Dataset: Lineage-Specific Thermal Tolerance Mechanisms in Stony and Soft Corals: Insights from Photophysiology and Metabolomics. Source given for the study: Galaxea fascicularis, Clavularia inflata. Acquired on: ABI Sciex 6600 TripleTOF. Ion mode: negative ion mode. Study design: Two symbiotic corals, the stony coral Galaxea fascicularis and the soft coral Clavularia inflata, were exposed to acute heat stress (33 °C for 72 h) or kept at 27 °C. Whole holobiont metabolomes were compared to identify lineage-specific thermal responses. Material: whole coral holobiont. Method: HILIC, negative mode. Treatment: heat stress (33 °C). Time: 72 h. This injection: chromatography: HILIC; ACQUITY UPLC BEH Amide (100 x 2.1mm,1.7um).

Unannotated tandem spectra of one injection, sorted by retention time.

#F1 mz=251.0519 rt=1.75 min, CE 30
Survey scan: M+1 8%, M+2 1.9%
mass = [61.989]
intensity = [100]

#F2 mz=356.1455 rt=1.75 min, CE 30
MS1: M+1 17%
mass = [112.044, 123.045, 123.093, 134.036, 134.049, 167.035, 167.082, 320.228]
intensity = [7, 12, 100, 5, 20, 8, 16, 12]

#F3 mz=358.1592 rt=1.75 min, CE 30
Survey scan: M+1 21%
mass = [98.097, 142.087, 169.048, 169.086]
intensity = [7, 100, 14, 50]

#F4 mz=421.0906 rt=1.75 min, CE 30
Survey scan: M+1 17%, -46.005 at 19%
mass = [86.025, 114.056, 129.019, 142.018, 142.050, 232.024, 251.021]
intensity = [4, 6, 4, 5, 100, 9, 5]

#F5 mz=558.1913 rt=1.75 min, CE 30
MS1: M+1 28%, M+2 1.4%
mass = [126.055, 192.065, 198.039, 199.058, 210.041, 226.071, 244.028, 369.129, 393.241]
intensity = [16, 8, 5, 7, 8, 12, 18, 100, 6]

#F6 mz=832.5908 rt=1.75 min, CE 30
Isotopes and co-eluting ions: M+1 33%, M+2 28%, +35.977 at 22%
mass = [327.222, 616.560, 750.554, 758.587, 758.609, 780.089, 780.565, 780.598, 782.596, 782.631, 794.610, 796.628, 800.536, 818.614]
intensity = [5, 7, 13, 5, 14, 8, 13, 60, 31, 21, 24, 100, 11, 4]

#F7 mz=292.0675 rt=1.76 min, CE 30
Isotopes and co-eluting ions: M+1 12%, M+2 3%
mass = [71.014, 75.009, 103.003]
intensity = [6, 100, 44]

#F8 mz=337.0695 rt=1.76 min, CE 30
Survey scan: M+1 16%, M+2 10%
mass = [70.030, 120.011, 148.006, 275.238, 319.227]
intensity = [100, 31, 91, 4, 22]

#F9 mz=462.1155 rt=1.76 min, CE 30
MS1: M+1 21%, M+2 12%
mass = [70.029, 120.012, 148.007]
intensity = [9, 5, 100]

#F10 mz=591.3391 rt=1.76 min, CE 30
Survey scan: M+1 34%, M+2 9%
mass = [514.284, 532.306, 564.330, 591.340]
intensity = [5, 7, 100, 51]

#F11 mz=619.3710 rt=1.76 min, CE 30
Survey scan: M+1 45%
mass = [542.325, 560.337, 592.361, 619.372]
intensity = [5, 6, 100, 80]

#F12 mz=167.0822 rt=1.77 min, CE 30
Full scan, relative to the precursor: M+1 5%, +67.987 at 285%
mass = [59.016, 122.041, 123.047]
intensity = [100, 38, 19]

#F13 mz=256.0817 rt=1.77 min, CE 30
mass = [59.014, 79.957, 96.958, 127.002, 167.998, 182.048]
intensity = [46, 10, 100, 17, 6, 93]

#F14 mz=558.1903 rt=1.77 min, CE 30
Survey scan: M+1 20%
mass = [126.055, 192.068, 199.062, 244.024, 369.129]
intensity = [19, 7, 5, 10, 100]

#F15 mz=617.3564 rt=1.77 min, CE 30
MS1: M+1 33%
mass = [540.300, 558.321, 573.314, 590.346, 617.355]
intensity = [6, 6, 5, 100, 74]

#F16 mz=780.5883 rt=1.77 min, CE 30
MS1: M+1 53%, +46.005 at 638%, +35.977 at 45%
mass = [179.065, 259.236, 303.226, 331.266, 564.330, 591.338, 618.543, 722.494, 722.524, 754.564, 780.592]
intensity = [1, 2, 9, 3, 3, 16, 1, 1, 1, 1, 100]

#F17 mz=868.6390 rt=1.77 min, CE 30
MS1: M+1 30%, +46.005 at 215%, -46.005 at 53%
mass = [705.485, 706.490, 764.552, 782.612, 783.612, 794.568, 808.630, 818.572]
intensity = [6, 5, 5, 4, 8, 14, 100, 7]

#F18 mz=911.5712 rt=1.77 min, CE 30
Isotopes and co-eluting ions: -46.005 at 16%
mass = [722.515]
intensity = [100]

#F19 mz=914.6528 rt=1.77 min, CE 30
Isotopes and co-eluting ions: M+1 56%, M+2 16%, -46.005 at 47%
mass = [103.003, 722.524, 724.520, 725.528, 810.642, 914.652]
intensity = [19, 11, 7, 20, 100, 60]

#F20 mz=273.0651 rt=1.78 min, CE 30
mass = [40.020, 59.014, 71.014, 84.009, 89.024]
intensity = [100, 20, 43, 59, 7]

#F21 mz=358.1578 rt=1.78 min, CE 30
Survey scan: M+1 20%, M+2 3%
mass = [98.097, 142.087, 169.049, 169.086]
intensity = [10, 100, 15, 20]

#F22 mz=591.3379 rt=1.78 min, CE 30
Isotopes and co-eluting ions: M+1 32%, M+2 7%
mass = [393.238, 514.293, 532.304, 564.331, 591.341]
intensity = [4, 7, 7, 100, 55]

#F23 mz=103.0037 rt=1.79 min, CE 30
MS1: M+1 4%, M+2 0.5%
mass = [45.000]
intensity = [100]

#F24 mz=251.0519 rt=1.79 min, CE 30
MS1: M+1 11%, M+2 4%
mass = [61.989]
intensity = [100]

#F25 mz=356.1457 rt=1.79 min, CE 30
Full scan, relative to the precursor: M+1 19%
mass = [61.989, 123.092, 134.044, 167.084, 320.223, 338.240]
intensity = [9, 100, 4, 25, 15, 7]

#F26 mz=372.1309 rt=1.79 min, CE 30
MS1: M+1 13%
mass = [59.013, 71.015, 89.022, 107.050, 139.088, 151.039, 156.064, 161.043, 183.064]
intensity = [7, 8, 4, 4, 16, 100, 7, 5, 36]

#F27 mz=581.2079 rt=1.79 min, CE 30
mass = [142.050, 177.028, 221.022, 223.070, 267.061, 267.095, 302.111, 346.099, 392.117]
intensity = [100, 15, 5, 17, 13, 10, 5, 9, 8]

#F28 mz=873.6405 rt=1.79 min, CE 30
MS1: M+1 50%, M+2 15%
mass = [61.989, 731.499, 778.538, 778.571, 778.598, 781.575, 813.620, 813.662, 823.623, 852.602, 873.634]
intensity = [78, 5, 4, 15, 6, 6, 6, 17, 12, 4, 100]

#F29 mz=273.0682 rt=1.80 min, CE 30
mass = [40.020, 59.014, 71.014, 84.009, 89.024]
intensity = [100, 21, 39, 65, 7]

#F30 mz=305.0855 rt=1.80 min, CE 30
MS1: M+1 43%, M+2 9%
mass = [43.019, 44.999, 57.036, 59.014, 71.014, 81.037, 83.014, 83.047, 85.029, 87.008, 89.022, 97.030, 101.025, 113.025, 116.036, 116.939, 125.024, 155.036]
intensity = [12, 9, 14, 80, 100, 11, 26, 16, 13, 18, 22, 44, 21, 67, 12, 18, 37, 15]

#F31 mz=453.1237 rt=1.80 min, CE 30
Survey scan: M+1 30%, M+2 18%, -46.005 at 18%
mass = [153.030]
intensity = [100]

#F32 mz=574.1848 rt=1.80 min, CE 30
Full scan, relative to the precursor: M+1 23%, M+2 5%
mass = [61.989, 148.006, 149.010, 156.067, 185.045, 210.041, 226.069, 275.198, 307.053, 331.083, 342.116, 353.099, 367.115, 385.122]
intensity = [26, 12, 5, 58, 23, 15, 8, 7, 4, 8, 7, 7, 24, 100]

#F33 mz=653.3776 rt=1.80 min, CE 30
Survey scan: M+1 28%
mass = [464.315]
intensity = [100]

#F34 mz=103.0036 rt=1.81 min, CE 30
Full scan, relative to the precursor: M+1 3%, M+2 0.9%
mass = [45.001]
intensity = [100]

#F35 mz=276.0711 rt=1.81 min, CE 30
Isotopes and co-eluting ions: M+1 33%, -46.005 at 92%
mass = [71.015, 87.008]
intensity = [6, 100]

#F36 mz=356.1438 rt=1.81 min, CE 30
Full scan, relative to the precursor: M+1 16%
mass = [123.044, 123.093, 134.049, 167.084, 320.231, 338.241]
intensity = [4, 100, 5, 10, 26, 5]

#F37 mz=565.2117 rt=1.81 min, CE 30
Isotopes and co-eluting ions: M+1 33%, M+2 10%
mass = [126.056, 228.078, 251.104, 376.146]
intensity = [100, 12, 28, 7]

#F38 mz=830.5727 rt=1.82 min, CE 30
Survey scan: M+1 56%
mass = [61.990, 103.003, 303.234, 641.478, 683.488, 726.551, 756.567, 756.593, 768.579, 768.594, 770.576, 778.590, 780.589, 794.614, 830.581]
intensity = [3, 6, 7, 3, 3, 47, 14, 7, 3, 3, 6, 6, 66, 13, 100]

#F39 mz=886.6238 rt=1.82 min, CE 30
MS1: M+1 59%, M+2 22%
mass = [103.003, 782.595, 782.617, 812.579, 886.630]
intensity = [28, 70, 100, 6, 66]

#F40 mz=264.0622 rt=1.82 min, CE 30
mass = [41.999, 52.018, 75.008, 84.009, 109.038, 113.020, 153.027, 160.036, 220.089]
intensity = [88, 39, 100, 10, 11, 23, 60, 10, 24]

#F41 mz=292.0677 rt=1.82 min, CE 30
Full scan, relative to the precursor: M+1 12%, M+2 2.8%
mass = [59.014, 71.014, 75.009, 103.003]
intensity = [4, 6, 100, 43]

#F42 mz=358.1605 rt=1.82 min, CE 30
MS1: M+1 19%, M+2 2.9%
mass = [98.095, 142.087, 169.049, 169.095]
intensity = [6, 100, 8, 7]

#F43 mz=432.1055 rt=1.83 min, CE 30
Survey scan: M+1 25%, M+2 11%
mass = [97.971, 143.003, 144.012]
intensity = [9, 6, 100]

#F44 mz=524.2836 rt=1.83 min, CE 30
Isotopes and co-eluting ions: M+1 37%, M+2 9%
mass = [273.219, 317.208, 331.264, 335.223, 395.255, 524.291]
intensity = [24, 21, 15, 100, 4, 17]

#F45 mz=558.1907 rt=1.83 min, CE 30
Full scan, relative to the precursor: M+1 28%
mass = [126.055, 192.064, 210.043, 212.054, 226.073, 244.027, 335.225, 369.126, 524.279]
intensity = [34, 8, 6, 5, 9, 10, 5, 100, 4]

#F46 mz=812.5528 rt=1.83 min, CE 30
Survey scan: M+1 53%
mass = [614.460, 727.558, 735.521, 738.487, 738.513, 752.565, 753.478, 785.550, 796.623, 812.557]
intensity = [1, 1, 1, 1, 1, 7, 1, 10, 2, 100]

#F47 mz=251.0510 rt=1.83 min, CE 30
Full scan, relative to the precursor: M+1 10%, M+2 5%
mass = [61.989]
intensity = [100]

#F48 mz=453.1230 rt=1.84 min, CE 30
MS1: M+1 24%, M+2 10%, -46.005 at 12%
mass = [109.041, 153.029]
intensity = [5, 100]

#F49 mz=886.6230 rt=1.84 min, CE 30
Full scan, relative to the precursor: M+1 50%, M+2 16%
mass = [75.008, 103.002, 780.589, 782.572, 782.619, 812.608, 854.636, 886.625]
intensity = [4, 16, 20, 7, 100, 5, 10, 54]

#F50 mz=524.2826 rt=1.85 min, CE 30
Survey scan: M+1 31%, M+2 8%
mass = [273.221, 317.210, 331.264, 335.222]
intensity = [28, 36, 15, 100]

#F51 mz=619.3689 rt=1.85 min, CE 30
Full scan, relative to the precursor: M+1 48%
mass = [421.268, 542.324, 560.334, 592.362, 619.372]
intensity = [5, 8, 8, 100, 80]

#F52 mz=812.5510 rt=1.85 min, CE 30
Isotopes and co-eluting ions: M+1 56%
mass = [712.534, 727.552, 735.489, 738.509, 752.556, 753.514, 785.545, 812.558]
intensity = [1, 1, 1, 1, 6, 1, 12, 100]

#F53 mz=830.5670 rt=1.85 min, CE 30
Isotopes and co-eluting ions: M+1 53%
mass = [61.989, 103.002, 303.236, 641.495, 709.516, 710.485, 726.549, 753.535, 756.582, 768.582, 778.563, 780.592, 785.553, 812.531, 812.561, 812.599, 830.577]
intensity = [12, 16, 5, 4, 4, 4, 61, 5, 26, 6, 12, 88, 8, 7, 19, 5, 100]

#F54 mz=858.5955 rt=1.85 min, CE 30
mass = [61.988, 103.004, 283.238, 327.229, 728.478, 737.553, 738.580, 739.517, 739.546, 754.582, 776.553, 781.584, 784.539, 784.576, 798.623, 808.573, 850.502, 858.592]
intensity = [8, 22, 7, 22, 6, 10, 6, 20, 6, 68, 6, 9, 21, 100, 9, 4, 4, 94]

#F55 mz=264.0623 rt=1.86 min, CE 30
mass = [42.001, 52.021, 75.011, 109.037, 147.058, 153.030, 174.056, 220.088]
intensity = [100, 8, 73, 49, 14, 42, 6, 7]

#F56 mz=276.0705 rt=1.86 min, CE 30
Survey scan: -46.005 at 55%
mass = [87.008]
intensity = [100]

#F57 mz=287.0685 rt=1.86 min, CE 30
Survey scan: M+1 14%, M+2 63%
mass = [54.034, 71.013, 98.024]
intensity = [100, 34, 20]

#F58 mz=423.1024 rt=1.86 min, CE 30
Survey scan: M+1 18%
mass = [41.999, 142.050, 162.058, 174.022, 234.042]
intensity = [7, 8, 11, 10, 100]

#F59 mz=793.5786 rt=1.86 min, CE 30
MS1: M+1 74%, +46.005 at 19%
mass = [303.234, 752.560]
intensity = [5, 100]

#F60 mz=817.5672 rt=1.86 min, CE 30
mass = [61.988, 103.004, 713.526, 713.558, 743.529, 752.547, 752.597, 767.544, 776.529, 776.571, 776.602]
intensity = [14, 10, 37, 28, 27, 19, 5, 17, 17, 100, 6]

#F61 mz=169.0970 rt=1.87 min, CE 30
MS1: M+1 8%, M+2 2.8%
mass = [40.018, 41.003, 109.044]
intensity = [85, 37, 100]

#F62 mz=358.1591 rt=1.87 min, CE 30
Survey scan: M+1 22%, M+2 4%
mass = [98.096, 142.087, 169.049, 169.098]
intensity = [9, 100, 6, 6]

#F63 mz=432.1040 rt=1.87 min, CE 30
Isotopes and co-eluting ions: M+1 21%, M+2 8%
mass = [97.970, 132.011, 143.005, 144.011]
intensity = [14, 5, 7, 100]

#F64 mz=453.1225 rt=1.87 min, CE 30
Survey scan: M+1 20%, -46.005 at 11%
mass = [153.029]
intensity = [100]

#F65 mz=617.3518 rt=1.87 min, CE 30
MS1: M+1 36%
mass = [540.313, 558.319, 590.343, 617.356]
intensity = [13, 6, 100, 89]

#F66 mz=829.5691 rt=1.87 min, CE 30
mass = [61.989, 681.481, 682.484, 708.502, 709.511, 750.552, 752.557, 754.561, 755.567, 767.579, 779.578, 829.569]
intensity = [23, 7, 10, 23, 11, 12, 14, 11, 100, 18, 10, 98]

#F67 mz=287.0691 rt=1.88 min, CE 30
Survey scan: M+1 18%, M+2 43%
mass = [42.000, 59.016, 61.990, 71.018, 96.976, 137.024, 241.218]
intensity = [38, 100, 34, 49, 57, 68, 90]

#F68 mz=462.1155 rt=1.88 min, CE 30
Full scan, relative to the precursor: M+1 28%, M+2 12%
mass = [70.030, 120.012, 148.007]
intensity = [8, 6, 100]

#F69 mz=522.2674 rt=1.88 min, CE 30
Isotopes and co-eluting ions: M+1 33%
mass = [271.208, 293.255, 294.258, 315.196, 329.247, 333.207]
intensity = [31, 4, 7, 23, 5, 100]

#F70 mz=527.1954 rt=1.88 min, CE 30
mass = [127.046, 173.004, 225.008, 291.191, 331.264, 483.216, 527.203]
intensity = [5, 4, 5, 19, 27, 100, 11]

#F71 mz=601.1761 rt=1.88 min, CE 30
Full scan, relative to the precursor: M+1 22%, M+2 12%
mass = [162.022, 557.234]
intensity = [100, 4]

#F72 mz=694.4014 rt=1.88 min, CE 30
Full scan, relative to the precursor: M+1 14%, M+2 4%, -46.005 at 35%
mass = [478.327, 505.342]
intensity = [42, 100]

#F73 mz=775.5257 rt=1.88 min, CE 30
mass = [61.988, 465.302, 465.325, 712.514, 712.542, 715.542, 715.572, 728.562, 775.528]
intensity = [31, 8, 8, 3, 7, 60, 3, 33, 100]

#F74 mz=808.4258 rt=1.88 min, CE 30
mass = [619.372, 726.563, 756.591]
intensity = [100, 10, 5]
